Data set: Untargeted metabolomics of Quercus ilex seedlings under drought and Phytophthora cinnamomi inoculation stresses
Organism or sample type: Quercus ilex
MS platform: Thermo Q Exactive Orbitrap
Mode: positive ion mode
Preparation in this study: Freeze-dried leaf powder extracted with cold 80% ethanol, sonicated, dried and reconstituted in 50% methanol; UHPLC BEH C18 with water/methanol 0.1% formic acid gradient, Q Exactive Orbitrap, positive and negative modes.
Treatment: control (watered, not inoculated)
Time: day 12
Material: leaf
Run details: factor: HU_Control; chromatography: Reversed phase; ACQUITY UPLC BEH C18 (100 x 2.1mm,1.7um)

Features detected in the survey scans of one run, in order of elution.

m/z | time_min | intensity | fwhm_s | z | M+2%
166.025 | 0.41 | 7.4e6 | 2 | 1 | -
300.974 | 0.41 | 7.3e6 | 2 | - | -
248.976 | 0.41 | 6.7e6 | 3 | - | -
115.024 | 0.41 | 6.6e6 | 2 | - | -
263.952 | 0.41 | 6.2e6 | 2 | 1 | 24
158.972 | 0.41 | 5.9e6 | 3 | - | -
288.955 | 0.41 | 5.4e6 | 3 | 1 | -
236.994 | 0.41 | 5.1e6 | 2 | - | -
401.939 | 0.41 | 5.0e6 | 2 | - | -
414.954 | 0.41 | 5.0e6 | 2 | 1 | 69
287.959 | 0.41 | 5.0e6 | 3 | - | -
198.940 | 0.41 | 4.6e6 | 2 | - | -
402.935 | 0.41 | 4.4e6 | 2 | 1 | 20
174.024 | 0.41 | 4.1e6 | 2 | - | -
301.974 | 0.41 | 3.0e6 | 3 | - | -
270.945 | 0.41 | 3.0e6 | 3 | - | -
166.061 | 0.41 | 2.9e6 | 2 | - | -
330.930 | 0.41 | 2.7e6 | 2 | - | -
272.952 | 0.41 | 2.4e6 | 2 | - | -
152.036 | 0.41 | 2.2e6 | 2 | - | -
398.905 | 0.41 | 2.0e6 | 2 | - | -
497.909 | 0.41 | 2.0e6 | 2 | - | -
262.992 | 0.41 | 2.0e6 | 2 | - | -
251.010 | 0.41 | 1.9e6 | 2 | - | -
205.004 | 0.41 | 1.8e6 | 2 | - | -
346.979 | 0.41 | 1.8e6 | 2 | - | -
106.963 | 0.41 | 1.8e6 | 2 | - | -
240.952 | 0.41 | 1.8e6 | 2 | - | -
258.927 | 0.41 | 1.8e6 | 2 | - | -
171.991 | 0.41 | 1.7e6 | 3 | - | -
417.953 | 0.41 | 1.6e6 | 2 | - | -
470.911 | 0.41 | 1.6e6 | 2 | - | -
103.966 | 0.41 | 1.6e6 | 2 | - | -
130.004 | 0.41 | 1.6e6 | 2 | - | -
344.946 | 0.41 | 1.5e6 | 2 | - | -
119.634 | 0.41 | 1.5e6 | 2 | - | -
584.892 | 0.41 | 1.4e6 | 2 | - | -
124.014 | 0.42 | 1.2e7 | 2 | - | -
143.997 | 0.42 | 7.1e6 | 3 | - | -
135.956 | 0.42 | 5.6e6 | 3 | - | -
382.927 | 0.42 | 5.5e6 | 2 | - | -
93.021 | 0.42 | 4.5e6 | 3 | - | -
172.988 | 0.42 | 4.3e6 | 2 | - | -
174.061 | 0.42 | 4.2e6 | 3 | - | -
155.029 | 0.42 | 2.5e6 | 2 | - | -
77.008 | 0.42 | 2.3e6 | 2 | - | -
304.969 | 0.42 | 2.1e6 | 2 | - | -
177.966 | 0.42 | 2.1e6 | 2 | - | -
157.015 | 0.42 | 2.1e6 | 2 | - | -
188.040 | 0.42 | 2.1e6 | 3 | - | -
112.967 | 0.42 | 2.0e6 | 1 | - | -
239.966 | 0.42 | 1.9e6 | 2 | - | -
332.963 | 0.42 | 1.9e6 | 2 | - | -
254.941 | 0.42 | 1.8e6 | 2 | - | -
277.967 | 0.42 | 1.7e6 | 2 | - | -
74.014 | 0.42 | 1.5e6 | 2 | - | -
88.952 | 0.42 | 1.5e6 | 2 | - | -
127.034 | 0.42 | 3.1e6 | 2 | - | -
130.086 | 0.42 | 2.2e6 | 2 | - | -
206.993 | 0.42 | 2.1e6 | 3 | - | -
122.024 | 0.42 | 2.1e6 | 3 | - | -
118.407 | 0.42 | 2.1e6 | 3 | - | -
119.636 | 0.42 | 2.0e6 | 2 | - | -
192.977 | 0.42 | 1.7e6 | 3 | - | -
199.107 | 0.43 | 3.6e6 | 2 | - | -
282.976 | 0.43 | 1.6e6 | 1 | - | -
204.957 | 0.43 | 6.3e6 | 1 | - | -
192.992 | 0.43 | 2.6e6 | 2 | - | -
154.980 | 0.43 | 2.6e6 | 1 | - | -
250.949 | 0.43 | 1.8e6 | 1 | - | -
168.995 | 0.43 | 1.6e6 | 1 | - | -
266.159 | 0.44 | 1.2e7 | 3 | 1 | -
320.866 | 0.44 | 1.2e7 | 1 | - | -
304.892 | 0.44 | 1.1e7 | 1 | 1 | 29
236.904 | 0.44 | 8.6e6 | 1 | - | -
206.886 | 0.44 | 8.1e6 | 1 | - | -
288.918 | 0.44 | 8.0e6 | 1 | - | -
174.938 | 0.44 | 5.7e6 | 2 | - | -
213.074 | 0.44 | 5.2e6 | 1 | - | -
372.879 | 0.44 | 4.6e6 | 1 | - | -
226.951 | 0.44 | 4.6e6 | 2 | - | -
218.042 | 0.44 | 4.5e6 | 2 | - | -
322.863 | 0.44 | 4.3e6 | 1 | - | -
220.930 | 0.44 | 4.3e6 | 1 | - | -
272.944 | 0.44 | 3.0e6 | 2 | - | -
158.964 | 0.44 | 2.9e6 | 1 | - | -
238.902 | 0.44 | 2.5e6 | 1 | - | -
290.916 | 0.44 | 1.9e6 | 1 | - | -
326.886 | 0.44 | 5.3e6 | 1 | - | -
185.042 | 0.44 | 1.8e6 | 3 | - | -
262.068 | 0.44 | 1.7e6 | 1 | - | -
267.056 | 0.45 | 4.8e6 | 1 | - | -
196.878 | 0.45 | 2.6e6 | 1 | - | -
251.042 | 0.45 | 2.2e6 | 2 | - | -
233.050 | 0.45 | 1.0e7 | 1 | - | -
120.065 | 0.45 | 8.3e6 | 1 | - | -
112.895 | 0.45 | 5.7e6 | 1 | - | -
155.042 | 0.45 | 3.5e6 | 1 | - | -
158.922 | 0.45 | 2.2e6 | 1 | - | -
174.896 | 0.45 | 2.1e6 | 1 | - | -
171.016 | 0.45 | 1.5e6 | 1 | - | -
122.081 | 0.46 | 1.1e7 | 2 | - | -
335.152 | 0.46 | 1.1e7 | 1 | - | -
282.087 | 0.46 | 6.4e6 | 2 | 2 | -
189.134 | 0.46 | 5.5e6 | 2 | - | -
356.124 | 0.46 | 4.7e6 | 1 | - | -
293.084 | 0.46 | 3.6e6 | 2 | - | -
169.058 | 0.46 | 3.1e6 | 2 | - | -
275.088 | 0.46 | 2.7e6 | 2 | - | -
164.128 | 0.46 | 2.5e6 | 2 | - | -
364.121 | 0.46 | 2.3e6 | 1 | - | -
309.058 | 0.46 | 2.2e6 | 1 | - | -
337.171 | 0.46 | 2.1e6 | 2 | - | -
263.073 | 0.46 | 1.3e7 | 2 | - | -
279.047 | 0.46 | 1.2e7 | 2 | 1 | -
189.036 | 0.46 | 1.1e7 | 2 | - | -
181.070 | 0.46 | 1.1e7 | 2 | - | -
106.050 | 0.46 | 1.1e7 | 2 | - | -
351.146 | 0.46 | 1.1e7 | 1 | 1 | -
221.042 | 0.46 | 5.3e6 | 2 | - | -
213.096 | 0.46 | 5.1e6 | 3 | - | -
152.091 | 0.46 | 4.7e6 | 2 | - | -
258.144 | 0.46 | 4.0e6 | 2 | - | -
224.112 | 0.46 | 3.7e6 | 3 | - | -
235.021 | 0.46 | 3.6e6 | 1 | - | -
156.076 | 0.46 | 3.3e6 | 2 | - | -
189.094 | 0.46 | 3.0e6 | 1 | - | -
385.091 | 0.46 | 2.6e6 | 1 | - | -
363.113 | 0.46 | 2.1e6 | 1 | - | -
217.089 | 0.46 | 2.0e6 | 2 | - | -
86.060 | 0.46 | 2.0e6 | 2 | - | -
240.107 | 0.46 | 1.9e6 | 2 | - | -
199.081 | 0.46 | 1.6e6 | 1 | - | -
675.231 | 0.46 | 1.6e6 | 1 | - | -
132.065 | 0.47 | 8.4e6 | 2 | - | -
289.102 | 0.47 | 7.6e6 | 2 | - | -
266.123 | 0.47 | 7.6e6 | 2 | - | -
261.058 | 0.47 | 6.0e6 | 2 | - | -
439.141 | 0.47 | 5.4e6 | 1 | - | -
197.102 | 0.47 | 4.1e6 | 4 | - | -
455.115 | 0.47 | 4.0e6 | 2 | - | -
543.131 | 0.47 | 4.0e6 | 1 | - | -
345.138 | 0.47 | 3.9e6 | 2 | - | -
225.015 | 0.47 | 3.5e6 | 2 | - | -
194.102 | 0.47 | 3.4e6 | 2 | - | -
343.123 | 0.47 | 3.4e6 | 2 | - | -
205.010 | 0.47 | 3.3e6 | 2 | - | -
432.170 | 0.47 | 3.1e6 | 2 | - | -
277.032 | 0.47 | 3.1e6 | 2 | - | -
691.225 | 0.47 | 2.9e6 | 1 | - | -
88.039 | 0.47 | 2.4e6 | 2 | - | -
425.105 | 0.47 | 2.4e6 | 2 | - | -
489.180 | 0.47 | 2.2e6 | 2 | - | -
511.163 | 0.47 | 1.9e6 | 1 | - | -
460.165 | 0.47 | 1.9e6 | 2 | - | -
474.180 | 0.47 | 1.8e6 | 1 | - | -
161.081 | 0.47 | 1.8e6 | 4 | - | -
314.108 | 0.47 | 1.8e6 | 1 | - | -
258.109 | 0.47 | 1.6e6 | 2 | - | -
74.060 | 0.47 | 1.5e6 | 3 | - | -
416.175 | 0.47 | 1.5e6 | 2 | - | -
321.058 | 0.47 | 1.5e6 | 3 | - | -
166.053 | 0.47 | 1.3e7 | 2 | - | -
360.149 | 0.47 | 1.2e7 | 2 | - | -
289.091 | 0.47 | 1.1e7 | 1 | - | -
164.091 | 0.47 | 9.9e6 | 2 | - | -
84.044 | 0.47 | 9.1e6 | 2 | - | -
234.097 | 0.47 | 9.0e6 | 2 | - | -
183.086 | 0.47 | 8.9e6 | 2 | - | -
250.092 | 0.47 | 8.9e6 | 2 | - | -
295.113 | 0.47 | 7.1e6 | 2 | - | -
353.084 | 0.47 | 7.0e6 | 1 | - | -
202.071 | 0.47 | 6.8e6 | 4 | - | -
307.100 | 0.47 | 6.8e6 | 1 | - | -
527.157 | 0.47 | 6.7e6 | 1 | - | -
291.107 | 0.47 | 6.6e6 | 2 | - | -
81.033 | 0.47 | 6.5e6 | 3 | - | -
141.066 | 0.47 | 6.5e6 | 2 | - | -
73.028 | 0.47 | 6.4e6 | 4 | - | -
264.107 | 0.47 | 5.8e6 | 2 | - | -
271.081 | 0.47 | 5.8e6 | 1 | 1 | -
135.065 | 0.47 | 4.9e6 | 3 | - | -
273.096 | 0.47 | 4.8e6 | 1 | - | -
344.154 | 0.47 | 4.8e6 | 2 | - | -
275.123 | 0.47 | 4.8e6 | 2 | - | -
125.059 | 0.47 | 4.3e6 | 4 | - | -
342.139 | 0.47 | 4.2e6 | 2 | - | -
490.175 | 0.47 | 4.0e6 | 1 | - | -
225.108 | 0.47 | 3.8e6 | 2 | - | -
476.160 | 0.47 | 3.7e6 | 1 | - | -
223.081 | 0.47 | 3.2e6 | 2 | - | -
185.044 | 0.47 | 3.2e6 | 2 | - | -
208.081 | 0.47 | 3.1e6 | 3 | - | -
167.034 | 0.47 | 2.9e6 | 1 | - | -
441.099 | 0.47 | 2.9e6 | 1 | - | -
296.097 | 0.47 | 2.8e6 | 2 | - | -
159.076 | 0.47 | 2.8e6 | 2 | - | -
273.063 | 0.47 | 2.8e6 | 2 | - | -
285.063 | 0.47 | 2.8e6 | 2 | - | -
335.094 | 0.47 | 2.7e6 | 2 | - | -
257.113 | 0.47 | 2.7e6 | 1 | - | -
304.150 | 0.47 | 2.5e6 | 1 | - | -
116.034 | 0.47 | 2.5e6 | 2 | - | -
221.113 | 0.47 | 2.3e6 | 2 | - | -
247.079 | 0.47 | 2.2e6 | 5 | - | -
169.049 | 0.47 | 2.2e6 | 4 | - | -
70.037 | 0.47 | 2.0e6 | 3 | - | -
235.092 | 0.47 | 1.9e6 | 2 | - | -
414.045 | 0.47 | 1.9e6 | 2 | - | -
155.034 | 0.47 | 1.8e6 | 7 | - | -
319.100 | 0.47 | 1.5e6 | 6 | - | -
195.086 | 0.47 | 1.5e6 | 5 | - | -
314.144 | 0.47 | 1.4e6 | 5 | - | -
87.044 | 0.48 | 1.2e7 | 5 | - | -
153.075 | 0.48 | 9.7e6 | 2 | - | -
132.076 | 0.48 | 7.2e6 | 2 | - | -
113.071 | 0.48 | 6.9e6 | 2 | - | -
113.023 | 0.48 | 6.6e6 | 5 | - | -
159.028 | 0.48 | 5.7e6 | 2 | - | -
93.054 | 0.48 | 5.5e6 | 2 | - | -
286.113 | 0.48 | 5.1e6 | 2 | - | -
128.070 | 0.48 | 4.6e6 | 4 | - | -
105.054 | 0.48 | 4.5e6 | 3 | - | -
124.039 | 0.48 | 4.1e6 | 3 | - | -
296.133 | 0.48 | 4.0e6 | 2 | - | -
280.102 | 0.48 | 3.7e6 | 2 | - | -
144.065 | 0.48 | 3.5e6 | 4 | - | -
377.105 | 0.48 | 3.5e6 | 3 | - | -
236.112 | 0.48 | 3.4e6 | 3 | - | -
123.065 | 0.48 | 3.4e6 | 2 | - | -
205.081 | 0.48 | 3.3e6 | 3 | - | -
179.055 | 0.48 | 3.2e6 | 5 | - | -
91.039 | 0.48 | 2.8e6 | 5 | - | -
236.076 | 0.48 | 2.5e6 | 3 | - | -
305.134 | 0.48 | 2.3e6 | 2 | - | -
223.092 | 0.48 | 1.8e6 | 1 | - | -
269.086 | 0.48 | 1.7e6 | 2 | - | -
216.086 | 0.48 | 1.7e6 | 3 | - | -
295.102 | 0.48 | 1.6e6 | 3 | - | -
214.071 | 0.48 | 1.5e6 | 3 | - | -
115.039 | 0.49 | 1.3e7 | 4 | 1 | -
191.102 | 0.49 | 9.6e6 | 2 | - | -
357.138 | 0.49 | 9.4e6 | 2 | - | -
264.071 | 0.49 | 7.9e6 | 2 | - | -
141.018 | 0.49 | 4.5e6 | 3 | - | -
287.079 | 0.49 | 4.4e6 | 2 | - | -
253.103 | 0.49 | 4.1e6 | 2 | - | -
174.039 | 0.49 | 3.4e6 | 3 | - | -
110.060 | 0.49 | 3.2e6 | 3 | - | -
355.123 | 0.49 | 3.1e6 | 2 | - | -
116.066 | 0.49 | 2.8e6 | 1 | - | -
391.142 | 0.49 | 2.5e6 | 1 | - | -
116.075 | 0.49 | 2.4e6 | 1 | - | -
161.044 | 0.49 | 2.4e6 | 6 | - | -
116.067 | 0.49 | 2.1e6 | 1 | - | -
161.092 | 0.49 | 2.0e6 | 2 | - | -
75.044 | 0.49 | 2.0e6 | 3 | - | -
269.068 | 0.49 | 1.8e6 | 3 | - | -
227.112 | 0.49 | 1.7e6 | 2 | - | -
259.128 | 0.49 | 1.2e7 | 2 | - | -
229.081 | 0.49 | 1.1e7 | 2 | - | -
149.081 | 0.49 | 1.1e7 | 3 | - | -
112.047 | 0.49 | 1.1e7 | 4 | 1 | 9
338.107 | 0.49 | 1.1e7 | 2 | - | -
144.102 | 0.49 | 1.0e7 | 2 | - | -
131.118 | 0.49 | 1.0e7 | 1 | - | -
199.063 | 0.49 | 9.4e6 | 2 | - | -
385.133 | 0.49 | 9.1e6 | 1 | - | -
229.118 | 0.49 | 8.9e6 | 1 | - | -
167.091 | 0.49 | 7.5e6 | 3 | - | -
137.059 | 0.49 | 7.4e6 | 1 | - | -
244.092 | 0.49 | 7.1e6 | 2 | - | -
321.115 | 0.49 | 6.7e6 | 8 | - | -
302.134 | 0.49 | 6.5e6 | 2 | - | -
194.138 | 0.49 | 6.1e6 | 2 | - | -
218.102 | 0.49 | 5.2e6 | 3 | - | -
186.076 | 0.49 | 5.1e6 | 3 | - | -
114.091 | 0.49 | 4.8e6 | 2 | - | -
199.071 | 0.49 | 4.8e6 | 2 | - | -
70.065 | 0.49 | 4.4e6 | 2 | - | -
93.033 | 0.49 | 4.3e6 | 3 | - | -
205.118 | 0.49 | 4.2e6 | 2 | - | -
300.155 | 0.49 | 4.0e6 | 2 | - | -
278.123 | 0.49 | 3.6e6 | 2 | - | -
177.039 | 0.49 | 3.5e6 | 2 | - | -
125.023 | 0.49 | 3.5e6 | 6 | - | -
299.133 | 0.49 | 3.3e6 | 2 | - | -
257.069 | 0.49 | 3.1e6 | 3 | - | -
90.091 | 0.49 | 3.1e6 | 1 | - | -
190.107 | 0.49 | 2.9e6 | 2 | - | -
333.165 | 0.49 | 2.8e6 | 2 | - | -
208.117 | 0.49 | 2.7e6 | 2 | - | -
607.207 | 0.49 | 2.7e6 | 2 | - | -
308.134 | 0.49 | 2.3e6 | 3 | - | -
372.149 | 0.49 | 2.2e6 | 3 | - | -
217.129 | 0.49 | 2.1e6 | 2 | - | -
187.107 | 0.49 | 2.0e6 | 2 | - | -
201.086 | 0.49 | 2.0e6 | 2 | - | -
155.081 | 0.49 | 1.9e6 | 1 | - | -
173.092 | 0.49 | 1.7e6 | 2 | - | -
168.065 | 0.49 | 1.7e6 | 3 | - | -
465.065 | 0.49 | 1.6e6 | 2 | - | -
361.116 | 0.49 | 1.5e6 | 2 | - | -
303.013 | 0.49 | 1.5e6 | 2 | - | -
200.091 | 0.49 | 1.5e6 | 3 | - | -
217.118 | 0.49 | 1.5e6 | 2 | - | -
197.092 | 0.49 | 1.5e6 | 2 | - | -
113.059 | 0.50 | 1.2e7 | 3 | - | -
256.081 | 0.50 | 9.3e6 | 2 | - | -
241.154 | 0.50 | 8.8e6 | 2 | - | -
150.077 | 0.50 | 8.8e6 | 2 | - | -
149.044 | 0.50 | 7.4e6 | 5 | - | -
314.091 | 0.50 | 6.7e6 | 2 | - | -
103.039 | 0.50 | 5.8e6 | 8 | - | -
143.070 | 0.50 | 5.7e6 | 4 | - | -
194.117 | 0.50 | 5.5e6 | 2 | - | -
156.065 | 0.50 | 5.2e6 | 3 | - | -
197.047 | 0.50 | 4.8e6 | 2 | - | -
202.107 | 0.50 | 4.7e6 | 2 | - | -
134.060 | 0.50 | 4.6e6 | 2 | - | -
198.076 | 0.50 | 4.2e6 | 2 | - | -
220.118 | 0.50 | 4.0e6 | 3 | - | -
174.112 | 0.50 | 3.9e6 | 2 | - | -
167.037 | 0.50 | 3.8e6 | 2 | - | -
359.100 | 0.50 | 3.5e6 | 2 | - | -
312.129 | 0.50 | 3.3e6 | 2 | - | -
189.050 | 0.50 | 3.3e6 | 3 | - | -
153.054 | 0.50 | 3.2e6 | 4 | - | -
227.058 | 0.50 | 3.2e6 | 2 | - | -
182.081 | 0.50 | 3.1e6 | 2 | - | -
178.107 | 0.50 | 3.1e6 | 2 | - | -
141.054 | 0.50 | 3.0e6 | 5 | - | -
178.071 | 0.50 | 3.0e6 | 4 | - | -
242.102 | 0.50 | 3.0e6 | 2 | - | -
232.118 | 0.50 | 3.0e6 | 2 | - | -
71.049 | 0.50 | 2.9e6 | 5 | - | -
144.040 | 0.50 | 2.9e6 | 2 | - | -
219.097 | 0.50 | 2.9e6 | 3 | - | -
345.121 | 0.50 | 2.5e6 | 2 | - | -
162.112 | 0.50 | 2.5e6 | 2 | - | -
86.096 | 0.50 | 2.3e6 | 2 | - | -
396.149 | 0.50 | 2.3e6 | 2 | - | -
192.050 | 0.50 | 2.3e6 | 3 | - | -
119.033 | 0.50 | 2.2e6 | 5 | - | -
315.071 | 0.50 | 2.1e6 | 3 | - | -
248.112 | 0.50 | 2.1e6 | 3 | - | -
124.075 | 0.50 | 2.0e6 | 1 | - | -
241.037 | 0.50 | 2.0e6 | 2 | - | -
867.212 | 0.50 | 1.8e6 | 2 | - | -
276.107 | 0.50 | 1.8e6 | 2 | - | -
189.123 | 0.50 | 1.8e6 | 3 | - | -
336.128 | 0.50 | 1.8e6 | 2 | - | -
159.112 | 0.50 | 1.7e6 | 2 | - | -
227.091 | 0.50 | 1.6e6 | 2 | - | -
227.102 | 0.50 | 1.6e6 | 3 | - | -
184.097 | 0.50 | 1.6e6 | 2 | - | -
285.118 | 0.50 | 1.5e6 | 3 | - | -
172.096 | 0.50 | 1.5e6 | 3 | - | -
263.088 | 0.50 | 1.4e6 | 3 | - | -
241.081 | 0.50 | 1.4e6 | 2 | - | -
335.039 | 0.50 | 1.4e6 | 2 | - | -
162.076 | 0.50 | 7.6e6 | 5 | - | -
133.049 | 0.50 | 5.6e6 | 9 | - | -
292.102 | 0.50 | 5.3e6 | 3 | - | -
265.091 | 0.50 | 3.9e6 | 4 | - | -
181.053 | 0.50 | 3.8e6 | 3 | - | -
153.058 | 0.50 | 3.1e6 | 3 | - | -
497.092 | 0.50 | 2.9e6 | 3 | - | -
935.077 | 0.50 | 1.9e6 | 3 | - | -
403.126 | 0.50 | 1.8e6 | 2 | - | -
188.091 | 0.51 | 8.9e6 | 4 | - | -
241.074 | 0.51 | 6.5e6 | 3 | - | -
300.128 | 0.51 | 4.2e6 | 7 | - | -
143.034 | 0.51 | 3.5e6 | 9 | - | -
107.070 | 0.51 | 2.3e6 | 9 | - | -
368.154 | 0.51 | 1.6e6 | 4 | - | -
190.071 | 0.51 | 1.5e6 | 4 | - | -
324.128 | 0.51 | 1.4e6 | 3 | - | -
280.139 | 0.51 | 1.0e7 | 3 | 1 | -
173.055 | 0.51 | 9.4e6 | 3 | - | -
291.084 | 0.51 | 7.3e6 | 3 | - | -
649.217 | 0.51 | 3.0e6 | 3 | - | -
262.128 | 0.51 | 2.7e6 | 3 | - | -
238.092 | 0.51 | 2.6e6 | 6 | - | -
426.045 | 0.51 | 1.6e6 | 4 | - | -
210.133 | 0.51 | 1.4e6 | 5 | - | -
357.045 | 0.51 | 1.4e6 | 2 | - | -
113.034 | 0.52 | 9.9e6 | 3 | - | -
238.128 | 0.52 | 6.6e6 | 4 | - | -
158.081 | 0.52 | 4.7e6 | 4 | - | -
226.128 | 0.52 | 3.8e6 | 5 | - | -
245.076 | 0.52 | 3.4e6 | 3 | - | -
172.060 | 0.52 | 3.4e6 | 3 | - | -
206.066 | 0.52 | 3.1e6 | 3 | - | -
131.010 | 0.52 | 2.3e6 | 5 | - | -
289.069 | 0.52 | 2.1e6 | 3 | - | -
328.160 | 0.52 | 2.0e6 | 6 | - | -
123.047 | 0.52 | 1.6e6 | 3 | - | -
310.149 | 0.52 | 3.7e6 | 3 | - | -
228.107 | 0.52 | 3.5e6 | 5 | - | -
